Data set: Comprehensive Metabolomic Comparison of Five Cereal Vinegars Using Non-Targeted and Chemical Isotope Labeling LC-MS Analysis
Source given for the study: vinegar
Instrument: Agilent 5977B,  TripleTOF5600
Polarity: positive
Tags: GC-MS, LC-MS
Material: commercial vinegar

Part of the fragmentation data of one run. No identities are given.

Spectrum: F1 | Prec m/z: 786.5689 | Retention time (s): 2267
# mz;abundance
67.0627;36
81.0659;30
184.0723;116
198.8680;31
237.2210;34
311.2509;464
311.2649;310
339.2859;665
339.3053;95
376.7328;64
436.6927;46
439.3273;92
515.3231;125
575.4908;999
575.5201;683
593.5027;125
593.5182;301
786.5783;742
//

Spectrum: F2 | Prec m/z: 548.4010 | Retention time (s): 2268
# mz;abundance
57.0722;27
71.0875;33
165.0128;32
193.0136;699
194.0172;231
305.1403;816
306.1436;999
323.1514;62
436.2859;42
//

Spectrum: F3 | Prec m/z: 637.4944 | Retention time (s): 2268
# mz;abundance
74.0626;44
100.0766;120
174.0214;45
282.2803;318
283.2737;87
338.3006;174
338.3218;253
356.3098;195
356.3262;32
569.3646;82
637.4951;999
//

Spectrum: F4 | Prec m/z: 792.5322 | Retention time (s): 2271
# mz;abundance
260.8092;36
509.2739;75
510.2797;249
658.5064;85
792.5410;999
//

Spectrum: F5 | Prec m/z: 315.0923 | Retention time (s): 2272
# mz;abundance
80.9495;999
82.9435;347
282.0543;426
//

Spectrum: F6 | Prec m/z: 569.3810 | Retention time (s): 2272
# mz;abundance
200.1695;25
312.3296;31
457.2492;42
569.3865;999
//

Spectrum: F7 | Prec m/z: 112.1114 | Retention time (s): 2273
# mz;abundance
51.0220;284
55.0599;368
57.9387;151
59.9326;999
67.0567;488
68.0182;327
82.0611;90
83.0465;181
94.0303;385
95.0226;290
95.0611;290
99.9458;198
100.9563;599
//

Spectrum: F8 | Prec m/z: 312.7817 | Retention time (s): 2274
# mz;abundance
55.0595;118
80.9474;999
//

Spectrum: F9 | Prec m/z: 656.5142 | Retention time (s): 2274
# mz;abundance
101.0821;62
282.2848;104
383.2317;212
399.3543;124
399.3766;31
467.3777;268
638.5825;999
//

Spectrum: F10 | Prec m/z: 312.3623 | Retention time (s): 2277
# mz;abundance
80.9536;999
239.1483;281
241.1176;141
//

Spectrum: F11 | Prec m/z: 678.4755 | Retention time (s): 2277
# mz;abundance
133.0868;158
660.5588;469
678.4819;999
//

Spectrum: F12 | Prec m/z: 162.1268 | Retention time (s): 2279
# mz;abundance
57.9380;695
58.9449;123
77.0390;94
85.9466;50
98.9635;373
99.9709;249
103.0561;163
130.0637;122
131.0753;245
132.0793;492
147.1047;260
162.1290;999
//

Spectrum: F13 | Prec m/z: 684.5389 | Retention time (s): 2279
# mz;abundance
73.0501;60
147.0638;44
191.0007;76
207.0293;131
221.0850;211
221.0946;54
267.0005;278
281.0481;218
324.9902;48
341.0185;999
355.0700;549
400.9899;35
411.3108;173
425.3319;203
429.0892;867
474.9910;60
537.4604;63
537.4844;61
537.5118;143
551.5050;64
667.5314;46
684.5444;597
//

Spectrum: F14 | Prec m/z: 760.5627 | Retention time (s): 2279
# mz;abundance
147.0644;365
221.0811;159
223.0843;239
281.0479;179
311.2545;833
313.2631;189
313.2836;283
341.0225;98
342.0305;395
343.0100;765
430.0715;111
431.0774;443
431.1082;332
441.3005;336
441.3248;448
504.1008;479
546.6175;374
548.6035;999
549.4706;763
549.4952;375
601.6224;131
//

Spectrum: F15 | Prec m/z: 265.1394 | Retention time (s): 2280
# mz;abundance
80.9503;53
81.0741;267
106.0642;244
148.0785;144
149.0254;217
196.9615;999
223.9842;355
247.1939;187
//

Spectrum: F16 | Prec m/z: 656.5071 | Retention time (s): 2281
# mz;abundance
100.0751;47
109.1033;69
155.1136;58
229.1456;26
258.8181;42
283.2939;59
356.3190;33
357.3334;22
383.2396;571
399.3489;105
399.3679;35
400.3401;47
400.3679;140
467.3762;999
638.5837;438
638.6130;225
//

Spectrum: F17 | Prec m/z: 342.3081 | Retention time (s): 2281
# mz;abundance
80.9499;497
82.9482;61
153.0657;167
230.0367;204
230.0500;409
301.0800;999
342.3125;249
//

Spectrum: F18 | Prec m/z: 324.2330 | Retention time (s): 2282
# mz;abundance
77.0420;36
80.9480;150
129.0733;142
201.0490;999
279.0881;938
//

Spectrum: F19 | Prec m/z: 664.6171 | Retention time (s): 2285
# mz;abundance
71.0847;34
174.0106;317
292.3020;274
298.2763;69
327.0780;290
383.1461;157
439.2235;336
440.2119;336
496.2506;999
496.2842;504
552.3107;438
552.3576;94
608.3850;928
608.4162;296
664.6126;825
//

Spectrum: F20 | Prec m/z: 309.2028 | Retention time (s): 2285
# mz;abundance
59.0549;341
80.9458;999
//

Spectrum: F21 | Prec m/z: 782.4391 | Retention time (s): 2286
# mz;abundance
80.9478;123
256.8190;248
430.7104;46
548.6230;311
666.5201;171
724.4954;179
782.4432;999
//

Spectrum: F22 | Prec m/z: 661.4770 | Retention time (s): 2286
# mz;abundance
489.3687;73
661.4842;999
//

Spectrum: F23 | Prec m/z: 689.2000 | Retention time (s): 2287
# mz;abundance
164.9297;274
345.0022;198
431.0997;333
432.0861;999
434.0761;111
//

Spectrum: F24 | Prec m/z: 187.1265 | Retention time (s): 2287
# mz;abundance
59.9329;986
60.9413;390
76.0180;58
86.9416;248
87.9442;94
95.0620;65
100.9592;999
116.9537;306
128.9598;189
144.0796;40
//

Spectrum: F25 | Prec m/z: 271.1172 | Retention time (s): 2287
# mz;abundance
55.0554;238
80.9522;578
91.0556;613
242.0753;999
//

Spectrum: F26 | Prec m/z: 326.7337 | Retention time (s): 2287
# mz;abundance
77.0433;39
80.9440;119
90.9728;42
98.9857;999
174.9843;174
174.9964;116
215.0249;322
233.0357;268
//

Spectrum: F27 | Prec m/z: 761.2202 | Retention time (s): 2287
# mz;abundance
147.0542;22
281.0398;47
281.0547;91
283.0426;214
284.0407;152
284.0478;91
326.9530;130
344.0244;134
357.0536;136
415.0249;37
429.0832;37
506.0994;203
761.2140;999
//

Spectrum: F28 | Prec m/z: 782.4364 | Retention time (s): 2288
# mz;abundance
80.9465;45
254.8205;560
256.8216;245
258.8259;999
268.7863;246
430.6823;416
432.6894;625
434.7100;209
455.7213;321
664.5563;516
666.5059;776
724.4833;404
782.4269;701
//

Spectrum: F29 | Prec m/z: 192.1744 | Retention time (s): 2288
# mz;abundance
53.0406;52
65.0423;179
72.0458;61
77.0402;441
91.0566;999
102.0514;217
109.0160;374
119.0474;78
119.0549;485
133.0681;331
146.0633;260
148.0176;262
149.0272;617
149.0435;88
162.0342;616
162.0434;274
163.0464;938
174.1023;95
//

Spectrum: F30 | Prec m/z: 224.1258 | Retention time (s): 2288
# mz;abundance
59.0533;40
67.9346;85
75.0270;179
89.0568;146
94.0704;50
96.9381;366
103.0569;105
115.0556;166
132.0777;59
133.0486;119
137.0560;181
137.9603;886
150.0220;63
150.0316;190
163.9732;66
180.0828;347
182.9577;280
192.0034;999
208.0284;380
208.0340;347
208.0477;224
208.1088;75
224.1243;275
//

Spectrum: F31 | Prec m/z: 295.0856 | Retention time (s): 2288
# mz;abundance
59.0565;54
91.0543;134
152.0548;346
163.0745;269
199.0289;999
201.0414;353
201.0592;199
213.1174;717
295.0814;686
//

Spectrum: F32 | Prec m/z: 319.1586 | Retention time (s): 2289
# mz;abundance
107.9619;999
141.0103;254
201.0449;303
213.1103;242
236.0981;328
237.1032;329
301.1491;185
//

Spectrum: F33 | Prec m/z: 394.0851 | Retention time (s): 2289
# mz;abundance
80.9448;380
149.0235;999
323.2667;491
376.2529;529
//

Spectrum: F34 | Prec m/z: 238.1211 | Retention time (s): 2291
# mz;abundance
59.0529;114
92.0445;92
119.0557;105
137.0772;336
163.0363;367
222.0848;999
//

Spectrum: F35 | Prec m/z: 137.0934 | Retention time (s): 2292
# mz;abundance
54.0350;323
65.0440;826
66.0443;357
68.9779;122
77.0424;514
82.0460;398
93.0576;141
95.0648;999
108.0039;152
110.0096;768
110.0165;614
121.0708;161
121.0809;322
//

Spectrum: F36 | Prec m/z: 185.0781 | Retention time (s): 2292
# mz;abundance
57.9374;717
58.9442;270
84.9493;70
85.9438;45
98.9616;999
99.9692;157
102.9327;44
114.9582;87
115.9672;35
116.9671;23
126.9667;104
143.9568;26
//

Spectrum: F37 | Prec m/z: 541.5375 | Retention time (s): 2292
# mz;abundance
257.2785;60
283.2747;33
284.2879;63
284.2983;33
285.2990;84
311.2967;66
312.3031;103
367.8230;72
541.5450;999
//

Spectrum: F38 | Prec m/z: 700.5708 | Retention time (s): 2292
# mz;abundance
81.0691;31
119.0875;289
120.0911;154
129.0533;39
227.1339;202
269.1506;57
313.2719;92
385.2816;136
386.2822;136
399.2375;104
427.3161;107
455.3265;37
495.4154;298
511.4054;196
537.4992;561
551.4936;81
654.4297;89
654.4591;354
655.4440;999
655.4720;275
655.6362;89
665.5239;268
//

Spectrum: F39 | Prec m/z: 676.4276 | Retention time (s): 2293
# mz;abundance
676.3779;41
676.4131;999
676.4747;154
676.5016;144
676.5319;164
676.5607;31
//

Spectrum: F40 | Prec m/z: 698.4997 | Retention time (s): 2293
# mz;abundance
119.0859;383
135.0829;21
239.2442;19
367.2747;19
385.2883;162
425.3385;40
519.3793;33
519.4041;22
533.3388;36
653.3896;81
653.4379;811
698.4996;999
//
